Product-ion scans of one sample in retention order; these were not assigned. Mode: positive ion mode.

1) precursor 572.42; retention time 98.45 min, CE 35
m/z,Intensität
353.30,6
423.38,100
437.23,3
449.00,3
505.28,4
527.35,2
554.05,10
554.76,2
555.42,4

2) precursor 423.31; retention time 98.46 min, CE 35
m/z,Intensität
139.06,5
145.08,5
149.01,5
177.08,7
183.12,8
224.77,5
243.24,40
261.23,28
263.31,5
277.33,7
279.32,100
305.39,5
404.49,6
405.33,30

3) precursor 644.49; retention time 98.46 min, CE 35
m/z,Intensität
211.11,3
227.06,2
301.95,2
397.38,2
431.20,3
441.35,2
457.66,3
459.29,4
460.19,3
523.62,17
524.40,20
595.41,2
627.31,15
628.36,100

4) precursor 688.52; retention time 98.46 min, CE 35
m/z,Intensität
298.18,3
301.20,3
309.22,4
329.26,4
373.29,3
377.62,3
432.26,2
463.30,11
546.12,4
566.71,5
567.31,38
596.31,2
627.54,4
671.22,100

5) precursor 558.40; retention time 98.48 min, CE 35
m/z,Intensität
280.77,5
391.48,6
423.42,100
425.36,12
427.29,10
429.41,4
441.14,9
451.39,4
458.79,6
467.42,8
477.07,4
521.73,4
527.39,4
540.52,15

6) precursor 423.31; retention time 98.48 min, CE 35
m/z,Intensität
134.91,7
147.18,8
149.01,7
165.24,10
172.89,18
243.28,49
251.24,10
261.33,48
279.23,100
297.01,8
335.21,7
365.24,12
387.45,7
405.40,7

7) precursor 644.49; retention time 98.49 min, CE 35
m/z,Intensität
301.23,4
396.94,3
419.33,3
459.05,5
460.38,3
466.17,4
495.05,3
523.73,19
524.45,17
628.31,100

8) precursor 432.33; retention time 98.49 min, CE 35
m/z,Intensität
197.18,12
198.80,12
285.21,10
289.35,9
293.06,14
309.46,9
315.16,14
369.33,13
383.50,13
385.71,39
397.42,90
408.94,17
414.21,39
415.09,100

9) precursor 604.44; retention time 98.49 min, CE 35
m/z,Intensität
252.83,3
305.18,9
313.13,3
393.13,4
446.75,3
466.36,4
469.56,3
473.25,4
501.45,5
528.64,6
555.06,3
568.35,3
574.64,7
587.37,100

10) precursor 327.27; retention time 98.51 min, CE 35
m/z,Intensität
117.94,22
214.08,4
249.41,6
250.18,5
268.31,2
281.99,23
310.24,100
311.17,3

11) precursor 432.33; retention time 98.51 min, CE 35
m/z,Intensität
228.08,5
271.05,10
284.40,5
311.24,6
326.23,6
341.44,15
343.96,5
351.54,6
385.32,8
388.40,7
391.50,5
397.39,100
414.61,60
415.37,18

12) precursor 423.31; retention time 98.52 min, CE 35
m/z,Intensität
147.10,46
159.17,16
165.25,16
172.89,27
179.03,15
183.21,15
227.53,22
243.31,62
261.36,59
279.32,100
296.95,19
331.29,19
387.85,23
405.48,14

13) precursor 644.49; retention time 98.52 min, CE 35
m/z,Intensität
337.25,3
353.08,2
415.13,2
465.45,3
481.70,4
508.76,6
522.23,6
523.34,7
524.25,13
583.25,4
627.28,30
628.27,100

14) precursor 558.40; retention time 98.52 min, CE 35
m/z,Intensität
315.20,7
353.45,6
381.04,8
423.38,100
427.32,8
440.90,5
474.46,6
509.16,7
512.33,4
515.53,5
527.81,5
539.35,17
540.32,20
541.13,10

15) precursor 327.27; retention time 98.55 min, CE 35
m/z,Intensität
117.99,8
169.25,2
201.25,3
228.29,6
250.40,9
281.64,13
282.25,26
286.93,4
310.16,100

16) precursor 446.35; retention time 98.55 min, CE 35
m/z,Intensität
227.11,8
248.27,3
279.50,5
300.98,2
326.93,2
341.02,3
379.44,5
392.57,3
397.39,100
401.25,2
411.25,2
415.18,5
428.43,11
430.23,32

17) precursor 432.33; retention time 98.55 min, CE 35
m/z,Intensität
153.19,4
195.71,5
283.10,4
293.30,6
314.30,6
316.27,4
318.73,4
326.35,6
385.28,10
386.51,11
397.18,83
398.45,17
414.72,100
415.58,21

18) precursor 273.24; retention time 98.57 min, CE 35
m/z,Intensität
166.99,2
177.27,6
199.10,4
203.33,8
215.09,5
216.95,6
225.11,9
245.16,5
255.16,100

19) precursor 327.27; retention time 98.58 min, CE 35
m/z,Intensität
118.04,19
131.84,3
214.13,2
250.27,2
264.52,2
282.17,23
297.00,3
300.24,2
310.20,100

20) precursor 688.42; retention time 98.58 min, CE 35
m/z,Intensität
311.35,3
463.17,25
549.39,3
557.11,3
567.36,68
627.07,2
669.70,2
671.25,100

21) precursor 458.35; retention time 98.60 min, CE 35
m/z,Intensität
130.97,2
132.04,2
236.68,2
341.13,2
408.85,4
409.55,5
423.39,100
440.32,6
441.26,25

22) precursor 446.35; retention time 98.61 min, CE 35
m/z,Intensität
165.11,2
211.24,2
327.27,9
331.36,3
341.15,2
342.26,2
373.57,7
379.05,2
386.56,3
397.39,100
400.30,2
415.08,5
429.97,27

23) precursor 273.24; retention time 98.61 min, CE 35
m/z,Intensität
93.79,2
95.70,2
161.12,2
163.16,5
187.15,6
189.04,3
217.20,7
255.10,100

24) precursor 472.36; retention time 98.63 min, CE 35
m/z,Intensität
145.09,3
353.44,23
423.40,100
441.14,6
453.57,3
454.65,15
455.33,13

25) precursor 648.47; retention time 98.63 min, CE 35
m/z,Intensität
279.05,3
305.26,2
308.73,5
461.23,3
491.16,10
517.51,2
525.14,2
543.45,5
545.55,4
587.74,2
602.31,3
617.52,2
630.69,6
631.36,100

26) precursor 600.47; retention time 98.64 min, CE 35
m/z,Intensität
221.02,3
257.03,5
375.28,3
415.25,3
479.17,26
554.68,2
583.24,100

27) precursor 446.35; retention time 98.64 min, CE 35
m/z,Intensität
176.12,2
271.40,3
313.32,3
321.24,3
327.30,4
397.32,100
402.39,3
411.15,2
427.35,4
428.35,3
429.42,6
430.07,19

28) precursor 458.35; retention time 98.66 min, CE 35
m/z,Intensität
201.29,5
251.29,3
277.49,6
302.57,5
313.29,3
326.14,3
353.33,2
409.46,3
415.45,4
423.45,100
439.28,2
440.22,8
441.05,21

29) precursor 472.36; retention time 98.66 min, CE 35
m/z,Intensität
145.02,4
323.27,3
353.35,20
387.98,3
423.37,100
441.24,5
454.46,18
455.41,15

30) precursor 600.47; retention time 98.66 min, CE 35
m/z,Intensität
375.33,3
415.47,4
479.07,14
495.46,2
583.26,100

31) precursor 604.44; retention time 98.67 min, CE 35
m/z,Intensität
323.43,6
348.78,7
351.43,3
393.11,3
404.32,4
445.43,4
447.43,5
455.45,6
499.31,3
500.31,3
535.03,4
543.44,5
586.78,10
587.39,100

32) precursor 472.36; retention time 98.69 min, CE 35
m/z,Intensität
325.30,2
353.38,12
423.35,100
441.34,3
454.29,11
455.18,5

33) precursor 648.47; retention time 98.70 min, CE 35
m/z,Intensität
297.08,8
298.82,11
332.52,20
340.82,27
491.35,35
543.37,5
577.80,10
587.46,4
631.09,100
631.77,70

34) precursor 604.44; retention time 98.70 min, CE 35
m/z,Intensität
305.13,6
414.74,2
436.80,2
447.25,5
468.87,7
517.17,2
531.26,3
543.37,2
569.08,3
585.79,3
587.25,100

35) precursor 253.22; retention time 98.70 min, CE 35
m/z,Intensität
149.14,2
171.01,4
185.08,2
198.97,4
205.19,31
223.19,100
237.14,11

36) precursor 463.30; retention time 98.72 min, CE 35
m/z,Intensität
144.06,4
250.29,3
262.94,6
291.21,16
315.31,5
319.33,100
347.35,4
368.32,5
375.21,79
387.56,4
407.85,6
416.76,8
444.90,7
445.64,18

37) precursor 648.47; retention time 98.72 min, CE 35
m/z,Intensität
216.96,4
242.98,3
261.13,3
419.20,3
424.34,3
437.05,4
466.69,3
490.73,3
518.74,9
545.34,18
599.23,7
613.40,3
616.96,3
631.34,100

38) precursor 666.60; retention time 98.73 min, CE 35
m/z,Intensität
372.49,100
381.89,30
403.24,43
466.72,45
500.42,85
534.59,33
548.94,79
578.30,40
578.94,26
603.53,95
620.14,87
623.73,94
631.01,37
648.52,39

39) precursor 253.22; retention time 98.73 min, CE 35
m/z,Intensität
143.04,3
185.14,3
199.30,3
205.17,30
223.13,100
237.16,10

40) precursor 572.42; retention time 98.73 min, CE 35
m/z,Intensität
261.91,67
407.39,65
424.65,100
425.46,63
442.01,36
443.24,47
462.31,25
483.48,32
498.81,74
512.22,36
539.59,20
543.37,23
556.00,87
556.67,20

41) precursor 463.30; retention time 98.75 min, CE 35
m/z,Intensität
228.14,4
291.21,24
319.39,100
334.91,9
341.37,4
343.21,6
347.18,4
356.95,3
359.55,4
361.31,5
375.32,95
395.55,7
445.37,22
448.62,3

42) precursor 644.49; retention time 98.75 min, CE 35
m/z,Intensität
265.09,4
342.71,2
355.25,3
419.38,4
459.18,3
464.51,4
523.17,49
539.47,4
548.82,2
558.35,2
583.24,2
586.61,3
598.67,2
627.33,100

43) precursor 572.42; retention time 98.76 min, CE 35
m/z,Intensität
309.00,17
337.29,13
383.67,13
407.36,60
424.46,57
425.45,100
443.24,57
507.27,25
525.42,27
538.39,17
539.02,31
543.34,17
556.06,47
557.41,26

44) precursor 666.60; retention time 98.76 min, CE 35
m/z,Intensität
354.13,26
355.27,22
368.20,41
395.25,32
453.82,16
462.57,23
533.50,54
548.50,31
550.52,29
565.39,35
591.49,38
616.85,18
648.28,100
649.20,20

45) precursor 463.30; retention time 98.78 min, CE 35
m/z,Intensität
261.22,5
265.30,5
286.63,13
291.25,23
293.15,7
305.46,8
309.37,4
319.44,100
347.41,15
353.32,9
375.38,90
403.40,4
445.37,27
446.10,10

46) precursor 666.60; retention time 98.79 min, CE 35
m/z,Intensität
283.34,40
308.19,67
380.30,60
384.23,70
420.62,40
427.11,49
433.35,30
437.48,43
492.45,53
542.95,45
592.85,34
617.62,89
630.42,52
648.74,100

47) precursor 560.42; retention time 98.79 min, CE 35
m/z,Intensität
221.17,6
253.28,4
257.42,4
407.17,6
411.43,5
424.79,10
425.67,9
429.85,3
442.02,3
457.65,3
469.17,4
474.82,5
542.33,10
543.34,100

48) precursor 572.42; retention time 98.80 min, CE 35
m/z,Intensität
164.07,20
309.06,19
335.09,18
407.39,53
423.62,17
424.67,53
425.44,63
429.62,26
443.15,56
445.37,41
447.05,19
538.23,23
556.34,100
557.53,34

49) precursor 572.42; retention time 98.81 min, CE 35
m/z,Intensität
353.37,7
423.45,100
437.36,2
441.18,10
445.53,3
463.34,2
508.54,3
512.44,4
519.03,2
523.32,2
538.08,3
541.55,3
554.18,21
554.80,3

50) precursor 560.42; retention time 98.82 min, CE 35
m/z,Intensität
173.38,6
207.10,20
280.90,8
309.69,37
411.49,12
423.27,6
425.30,58
443.35,47
475.70,11
500.37,10
543.33,100

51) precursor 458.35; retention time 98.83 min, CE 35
m/z,Intensität
156.92,20
263.31,12
278.25,21
324.85,15
327.33,13
393.57,11
397.62,19
399.32,14
411.47,27
417.27,100
425.35,52
442.51,31
443.41,26
452.08,24

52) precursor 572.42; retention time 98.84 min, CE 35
m/z,Intensität
423.43,100
441.11,7
536.51,2
553.63,6
554.37,14

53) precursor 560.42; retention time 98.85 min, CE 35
m/z,Intensität
196.31,3
249.41,7
315.58,9
365.27,5
393.34,4
403.16,14
407.46,11
424.84,12
425.58,5
457.51,4
473.41,4
542.43,18
543.21,100
543.86,3

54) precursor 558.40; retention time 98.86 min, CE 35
m/z,Intensität
222.32,9
227.41,6
332.22,6
401.45,12
423.41,100
435.85,9
441.32,9
449.26,17
466.62,12
499.33,6
505.14,14
511.85,5
539.59,27
540.51,21

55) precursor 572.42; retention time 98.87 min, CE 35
m/z,Intensität
353.40,2
423.41,100
441.19,12
455.57,2
553.59,3
554.29,14
555.28,3

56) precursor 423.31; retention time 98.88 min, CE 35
m/z,Intensität
144.99,6
149.25,4
152.98,4
163.10,7
164.98,10
233.39,4
243.06,26
251.18,13
261.33,35
279.20,100
297.14,14
325.46,6
386.96,4
405.17,15

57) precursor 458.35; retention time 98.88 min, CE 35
m/z,Intensität
336.39,3
354.93,6
358.44,3
397.35,10
399.21,7
400.97,7
404.23,7
407.47,4
411.42,21
417.33,100
418.47,4
425.40,12
442.47,15
443.34,11

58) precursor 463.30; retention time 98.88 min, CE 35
m/z,Intensität
177.22,14
243.27,20
249.07,17
275.13,19
293.31,19
320.36,30
321.32,75
349.32,22
377.28,100
393.85,12
420.16,16
434.12,12
446.74,41
447.82,10

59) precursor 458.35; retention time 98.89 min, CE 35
m/z,Intensität
177.19,9
198.73,30
236.93,5
255.23,4
392.12,7
399.14,5
414.95,13
416.64,7
423.53,28
424.41,100
429.45,5
441.13,17
442.20,12
450.35,6

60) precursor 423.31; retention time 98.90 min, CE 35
m/z,Intensität
147.07,5
163.08,6
165.16,12
173.05,5
191.21,5
215.18,5
233.19,7
243.25,24
251.26,6
261.27,26
279.20,100
297.22,11
330.89,6
405.21,10

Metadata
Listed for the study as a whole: food metagenome, blank sample
Acquired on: LTQ-FT (Thermo Fisher Scientific)
Run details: food: Cheese (Parmesan); organism: food metagenome
Study: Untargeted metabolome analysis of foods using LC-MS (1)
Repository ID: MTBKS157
